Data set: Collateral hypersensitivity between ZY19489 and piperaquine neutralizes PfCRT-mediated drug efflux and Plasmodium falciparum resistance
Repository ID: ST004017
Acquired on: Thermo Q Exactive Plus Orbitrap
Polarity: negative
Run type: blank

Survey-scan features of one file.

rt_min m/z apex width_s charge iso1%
21.29 458.362 4.9e4 18 - -
21.30 485.361 3.3e5 16 1 30
21.30 376.271 2.6e5 5 1 28
21.30 403.319 1.4e5 38 - -
21.30 511.449 9.2e4 25 - -
21.30 610.591 7.8e4 9 - -
21.30 417.334 7.8e4 6 - -
21.30 401.259 7.5e4 7 - -
21.30 472.341 5.1e4 6 - -
21.31 461.317 9.2e4 8 - -
21.31 299.224 6.3e4 13 - -
21.32 477.318 2.0e5 5 1 34
21.32 417.222 1.0e5 5 - -
21.32 467.281 6.0e4 4 - -
21.32 411.244 5.9e4 4 - -
21.32 358.261 5.3e4 29 - -
21.32 340.287 4.9e4 10 - -
21.33 374.235 2.0e5 5 1 30
21.33 375.267 1.6e5 5 - -
21.33 489.279 1.4e5 5 1 36
21.33 476.321 1.1e5 5 - -
21.33 428.340 8.1e4 4 - -
21.33 466.392 6.3e4 6 - -
21.33 408.314 4.8e4 8 - -
21.33 403.298 3.6e5 6 1 22
21.33 414.316 2.9e5 6 - -
21.33 424.345 2.8e5 7 1 29
21.33 455.314 2.8e5 7 1 23
21.33 391.276 2.7e5 6 1 17
21.33 378.339 1.8e5 6 - -
21.33 466.367 8.1e4 15 - -
21.33 554.456 7.3e4 13 - -
21.33 473.417 5.4e4 9 - -
21.33 431.270 5.1e4 3 - -
21.33 430.282 4.4e4 7 - -
21.34 510.429 1.1e5 6 - -
21.34 416.314 7.9e4 7 - -
21.34 327.255 6.0e4 5 - -
21.34 470.351 4.9e4 5 - -
21.34 283.230 4.6e4 7 - -
21.35 399.361 3.7e5 6 1 26
21.35 441.371 1.4e5 12 1 26
21.35 412.393 9.2e4 11 - -
21.35 406.262 8.8e4 6 - -
21.35 672.191 5.9e4 7 - -
21.35 461.341 5.9e4 36 - -
21.36 393.314 3.2e5 8 1 29
21.36 472.414 1.8e5 11 - -
21.36 632.175 1.5e5 6 1 35
21.36 505.367 5.0e4 63 - -
21.37 433.329 1.5e5 6 1 21
21.37 790.129 8.3e4 6 1 38
21.37 552.403 7.3e4 39 - -
21.37 426.372 5.7e4 5 - -
21.38 368.282 1.3e5 18 - -
21.38 499.341 8.5e4 19 - -
21.38 313.251 6.8e4 5 - -
21.39 371.329 1.7e5 8 1 24
21.39 511.377 1.3e5 9 - -
21.39 424.356 7.7e4 8 - -
21.39 582.451 5.2e4 28 - -
21.39 410.293 4.3e4 6 - -
21.40 306.209 3.8e5 5 1 19
21.40 578.492 1.1e5 15 - -
21.40 533.434 6.3e4 6 - -
21.40 448.356 5.3e4 11 - -
21.40 540.476 4.7e4 29 - -
21.41 537.393 1.3e5 12 1 27
21.41 417.301 1.0e5 5 - -
21.41 361.272 9.9e4 6 - -
21.41 404.312 8.1e4 14 - -
21.41 321.256 5.5e4 5 - -
21.41 614.514 5.2e4 14 - -
21.42 407.270 2.2e5 5 1 22
21.42 341.282 1.2e5 8 - -
21.42 550.460 7.0e4 11 - -
21.42 475.320 4.8e4 9 - -
21.42 434.288 4.7e4 3 - -
21.42 464.376 4.4e4 5 - -
21.43 465.335 4.2e5 6 1 27
21.43 416.304 1.1e5 9 - -
21.43 471.313 6.9e4 11 - -
21.43 573.375 5.0e4 5 - -
21.44 403.275 1.4e5 11 - -
21.44 527.445 8.0e4 17 - -
21.44 513.448 5.9e4 14 - -
21.44 333.245 5.9e4 4 - -
21.44 480.382 4.6e4 6 - -
21.45 337.207 3.4e5 5 1 15
21.45 334.242 2.1e5 6 1 15
21.45 378.249 1.9e5 5 - -
21.45 309.256 1.6e5 7 - -
21.45 542.455 1.4e5 55 1 34
21.45 377.253 1.0e5 6 - -
21.45 630.534 7.2e4 5 - -
21.45 364.299 6.2e4 5 - -
21.45 374.293 6.1e4 5 - -
21.45 470.316 5.9e4 12 - -
21.46 393.279 4.1e5 12 1 23
21.46 495.380 3.1e5 6 1 20
21.46 518.404 2.3e5 6 - -
21.46 374.256 1.2e5 6 - -
21.46 306.245 8.8e4 5 - -
21.46 502.388 7.9e4 6 - -
21.46 827.760 6.2e4 4 1 56
21.46 533.361 6.0e4 69 - -
21.46 297.256 4.8e4 4 - -
21.46 369.302 4.5e4 18 - -
21.47 509.364 3.3e5 6 1 23
21.47 445.355 1.9e5 12 1 28
21.47 339.303 9.5e4 25 - -
21.47 406.304 8.0e4 5 - -
21.47 368.330 5.4e4 5 - -
21.47 445.330 4.9e4 22 - -
21.47 594.487 4.8e4 16 - -
21.48 290.214 2.1e5 5 - -
21.48 304.229 1.4e5 6 1 23
21.48 361.189 9.8e4 5 - -
21.48 523.450 6.3e4 11 - -
21.48 584.455 5.1e4 11 - -
21.48 429.341 4.8e4 11 - -
21.48 472.341 4.6e4 13 - -
21.48 386.272 4.5e4 9 - -
21.48 566.455 4.3e4 18 - -
21.49 445.322 1.9e5 9 1 25
21.49 373.264 1.7e5 9 - -
21.49 375.261 6.1e4 8 - -
21.49 484.330 6.0e4 10 - -
21.49 632.486 5.4e4 6 - -
21.49 389.319 4.4e4 14 - -
21.50 415.356 2.9e5 7 1 25
21.50 471.346 1.2e5 73 - -
21.50 412.320 1.1e5 5 - -
21.50 507.382 7.2e4 11 - -
21.50 653.304 6.7e4 5 - -
21.50 539.444 6.1e4 12 - -
21.50 420.332 5.4e4 11 - -
21.50 404.284 4.5e4 7 - -
21.51 372.313 7.2e4 7 - -
21.52 495.346 2.8e5 6 1 29
21.52 342.266 1.8e5 6 1 21
21.52 485.223 9.6e4 14 1 29
21.52 436.356 5.3e4 9 - -
21.52 417.309 4.8e4 5 - -
21.53 401.340 2.4e5 20 1 23
21.53 330.266 8.9e4 7 1 30
21.53 489.279 8.8e4 5 - -
21.53 373.309 5.8e4 18 - -
21.53 431.306 5.4e4 8 - -
21.54 501.356 5.6e4 39 - -
21.54 333.209 4.7e4 3 - -
21.54 395.329 4.6e4 29 - -
21.55 487.264 1.2e5 4 1 35
21.55 297.281 7.1e4 12 - -
21.55 468.335 7.0e4 6 - -
21.56 528.476 3.3e5 7 1 32
21.56 485.434 1.1e5 23 - -
21.57 580.508 4.9e4 11 - -
21.58 500.408 9.8e4 9 - -
21.58 418.294 8.4e4 5 - -
21.58 349.251 7.8e4 8 - -
21.60 313.240 1.2e5 14 - -
21.60 397.334 7.0e4 15 - -
21.60 458.362 6.2e4 21 - -
21.60 719.490 5.7e4 32 - -
21.60 380.213 5.4e4 4 - -
21.60 737.499 4.3e4 51 - -
21.61 712.495 1.8e5 80 1 44
21.61 611.156 1.4e5 5 1 41
21.61 345.245 1.0e5 4 - -
21.61 630.525 6.3e4 14 - -
21.61 366.228 6.2e4 5 - -
21.61 421.382 5.8e4 7 - -
21.61 570.524 5.7e4 14 - -
21.61 422.341 4.5e4 15 - -
21.62 390.249 2.6e5 5 - -
21.62 785.702 1.6e5 4 1 45
21.62 389.253 1.3e5 5 - -
21.62 783.697 8.8e4 4 1 48
21.62 427.483 5.9e4 5 - -
21.62 465.372 4.8e4 36 - -
21.63 554.455 1.9e5 7 1 36
21.63 465.306 1.5e5 10 1 35
21.63 457.358 7.4e4 7 - -
21.63 849.781 7.1e4 4 1 58
21.63 485.351 6.7e4 6 - -
21.63 654.545 5.8e4 8 - -
21.63 407.270 5.4e4 8 - -
21.63 463.369 4.8e4 5 - -
21.63 654.582 4.4e4 19 - -
21.64 381.233 1.4e5 5 - -
21.64 625.339 1.0e5 6 1 29
21.64 420.278 7.5e4 9 - -
21.64 531.424 7.3e4 5 - -
21.64 547.432 7.2e4 5 - -
21.64 603.421 4.8e4 4 - -
21.65 855.791 4.3e5 5 1 49
21.65 877.773 1.5e5 5 1 54
21.65 759.668 9.8e4 6 1 51
21.65 586.518 5.7e4 6 - -
21.65 428.379 4.8e4 3 - -
21.65 825.781 4.7e4 3 - -
21.66 286.240 3.6e5 6 1 19
21.66 503.425 1.5e5 6 1 25
21.66 441.407 1.3e5 6 1 26
21.66 459.337 1.3e5 6 1 29
21.66 561.408 9.8e4 5 - -
21.66 560.412 7.3e4 6 - -
21.66 851.760 6.6e4 3 - -
21.66 605.415 5.8e4 6 - -
21.66 604.420 5.4e4 5 - -
21.66 464.323 4.4e4 5 - -
21.67 443.386 1.9e5 9 1 25
21.67 416.285 1.4e5 8 - -
21.67 348.257 8.3e4 6 - -
21.67 392.265 7.4e4 6 - -
21.67 391.269 4.4e4 4 - -
21.68 486.393 3.3e5 43 - -
21.68 433.358 2.6e5 9 1 26
21.68 395.366 2.0e5 6 1 28
21.68 397.381 1.3e5 8 1 28
21.68 460.291 1.0e5 8 - -
21.68 456.335 6.4e4 11 - -
21.68 460.377 5.8e4 8 - -
21.68 459.295 5.2e4 7 - -
21.68 448.356 5.1e4 8 - -
21.68 383.330 4.6e4 3 - -
21.69 806.739 2.5e5 5 1 47
21.69 449.340 1.1e5 8 - -
21.69 510.429 6.8e4 6 - -
21.69 463.356 5.1e4 51 - -
21.69 478.367 5.1e4 17 - -
21.69 438.340 4.7e4 12 - -
21.70 373.272 1.8e5 6 - -
21.70 338.291 1.5e5 9 - -
21.70 743.490 7.2e4 30 - -
21.70 501.336 4.3e4 12 - -
21.71 357.314 1.9e5 7 1 23
21.71 493.411 8.3e4 13 - -
21.71 453.408 5.2e4 6 - -
21.71 298.248 4.3e4 5 - -
21.72 481.366 2.3e5 13 1 27
21.72 417.335 1.5e5 9 1 24
21.72 338.271 1.5e5 6 1 22
21.72 605.492 5.6e4 5 - -
21.72 415.309 4.6e4 11 - -
21.73 378.339 3.1e5 7 1 26
21.73 416.313 1.8e5 6 1 27
21.73 466.392 1.4e5 6 1 27
21.73 452.340 9.7e4 16 - -
21.73 468.382 7.1e4 9 - -
21.73 426.372 6.5e4 16 - -
21.73 421.346 6.1e4 15 - -
21.73 523.450 4.5e4 13 - -
21.74 492.407 2.6e5 14 - -
21.74 451.356 1.6e5 11 1 30
21.74 399.305 1.0e5 9 - -
21.74 339.292 1.0e5 5 - -
21.74 487.396 9.9e4 35 - -
21.74 662.612 9.4e4 6 1 44
21.74 425.377 6.3e4 7 - -
21.74 556.471 6.1e4 25 - -
21.74 478.319 5.7e4 5 - -
21.75 500.372 1.4e5 10 1 22
21.75 470.398 1.4e5 8 1 26
21.75 365.269 1.1e5 12 - -
21.75 425.268 8.2e4 5 - -
21.76 442.366 1.5e5 6 - -
21.76 792.723 1.2e5 5 1 57
21.76 379.254 9.7e4 11 - -
21.76 334.242 9.6e4 6 - -
21.76 378.249 9.2e4 5 - -
21.76 510.418 7.2e4 8 - -
21.76 449.353 5.6e4 7 - -
21.76 484.341 5.4e4 6 - -
21.76 324.256 5.3e4 6 - -
21.77 509.364 4.2e5 5 1 26
21.77 495.380 3.5e5 6 1 23
21.77 518.405 2.2e5 5 - -
21.77 344.287 1.6e5 11 - -
21.77 425.260 8.3e4 5 - -
21.77 478.392 8.2e4 13 - -
21.77 317.261 8.0e4 5 - -
21.77 827.760 7.9e4 4 1 53
21.77 499.341 7.2e4 8 - -
21.77 295.240 6.4e4 6 - -
21.77 412.273 6.3e4 8 - -
21.77 547.393 5.0e4 3 - -
21.77 611.323 4.8e4 5 - -
21.78 377.282 9.2e4 7 - -
21.78 473.398 6.8e4 14 - -
21.78 388.294 6.7e4 11 - -
21.78 459.301 5.2e4 9 - -
21.78 507.346 5.1e4 8 - -
21.78 459.309 4.6e4 5 - -
21.78 417.350 4.5e4 5 - -
21.78 522.418 4.4e4 7 - -
21.79 769.506 1.1e5 32 1 50
21.79 561.448 7.3e4 5 - -
21.79 606.451 5.8e4 7 - -
21.79 472.414 5.3e4 10 - -
21.80 517.441 1.1e5 6 1 34
21.81 428.315 4.2e5 7 1 21
21.81 416.359 5.0e4 12 - -
21.81 389.291 1.6e5 12 1 18
21.81 459.338 1.4e5 5 1 27
21.81 299.260 9.7e4 6 - -
21.81 423.361 7.1e4 6 - -
21.81 552.439 6.9e4 7 - -
21.81 367.360 5.3e4 57 - -
21.81 397.345 4.4e4 22 - -
21.82 554.492 2.3e5 11 1 36
21.84 304.229 2.3e5 8 1 21
21.84 447.363 1.5e5 5 1 24
21.84 551.443 7.3e4 10 - -
21.84 369.314 5.2e4 8 - -
21.84 287.203 4.6e4 5 - -
21.85 339.303 3.0e5 6 1 21
21.85 565.427 9.7e4 9 1 35
21.85 388.288 4.9e4 8 - -
21.85 574.468 4.5e4 6 - -
21.85 410.377 4.3e4 7 - -
21.86 530.461 1.4e5 8 - -
21.86 529.343 4.4e4 5 - -
21.87 596.576 1.4e5 8 1 39
21.87 496.377 7.0e4 7 - -
21.87 450.325 5.2e4 7 - -
21.87 553.388 5.1e4 12 - -
21.87 486.429 4.7e4 10 - -
21.88 297.245 2.0e5 7 1 24
21.88 359.293 1.5e5 16 1 22
21.88 408.314 1.1e5 6 1 24
21.88 575.464 1.1e5 8 1 28
21.88 320.308 5.1e4 7 - -
21.88 283.229 5.0e4 5 - -
21.88 541.460 4.4e4 19 - -
21.89 559.435 1.3e5 6 1 30
21.89 392.330 7.0e4 6 - -
21.89 387.275 6.3e4 8 - -
21.89 519.383 5.8e4 23 - -
21.89 412.309 4.8e4 17 - -
21.90 425.304 1.4e5 6 1 27
21.90 365.282 1.1e5 7 - -
21.90 497.434 7.4e4 16 - -
21.90 435.361 4.3e4 10 - -
21.91 382.298 3.5e5 6 1 24
21.91 351.223 2.7e5 5 1 17
21.91 343.268 2.3e5 9 1 22
21.91 363.253 6.0e4 10 - -
21.91 342.271 5.7e4 9 - -
21.91 582.380 4.7e4 10 - -
21.91 377.238 4.5e4 9 - -
21.92 385.309 1.8e5 8 1 25
21.92 579.476 1.6e5 22 1 36
21.93 447.326 9.7e4 7 1 30
21.93 340.287 6.4e4 7 - -
21.93 368.294 4.3e4 4 - -
21.94 346.240 1.6e5 6 1 23
21.95 327.255 2.5e5 14 1 22
21.95 521.398 2.4e5 6 1 29
21.95 323.272 9.4e4 14 - -
21.95 393.350 7.8e4 20 - -
21.95 445.359 5.8e4 7 - -
21.96 484.378 4.2e5 6 1 28
21.96 321.212 3.4e5 6 1 16
21.96 500.325 5.8e4 7 - -
21.96 535.450 4.9e4 15 - -
21.97 406.346 1.8e5 10 1 27
21.97 476.280 1.0e5 6 - -
21.97 433.358 9.5e4 7 - -
21.97 614.514 6.5e4 13 - -
21.97 537.466 5.1e4 11 - -
21.97 445.330 4.5e4 19 - -
21.99 485.362 3.8e5 7 1 28
21.99 444.346 1.2e5 7 1 21
21.99 514.380 6.9e4 7 1 36
21.99 539.444 6.1e4 14 - -
21.99 374.293 5.1e4 5 - -
22.00 431.342 2.0e5 7 1 26
22.00 276.055 1.5e5 40 - -
22.00 299.260 1.2e5 5 - -
22.00 363.223 1.1e5 5 - -
22.00 462.349 5.8e4 8 - -
22.00 465.348 5.4e4 6 - -
22.01 455.351 2.5e5 8 1 27
22.01 456.391 2.2e5 26 - -
22.01 431.306 1.1e5 5 - -
22.01 509.434 7.0e4 19 1 36
22.02 391.311 6.3e4 8 - -
22.03 317.213 3.2e5 13 1 22
22.03 427.404 8.4e4 8 - -
22.03 336.256 8.3e4 6 - -
22.04 498.356 1.2e5 8 1 21
22.04 796.525 4.9e4 27 - -
22.04 474.312 4.7e4 5 - -
22.05 560.412 1.2e5 6 - -
22.05 759.668 9.7e4 6 1 54
22.05 531.424 9.3e4 6 - -
22.05 426.325 4.3e4 8 - -
22.06 877.773 2.2e5 5 1 60
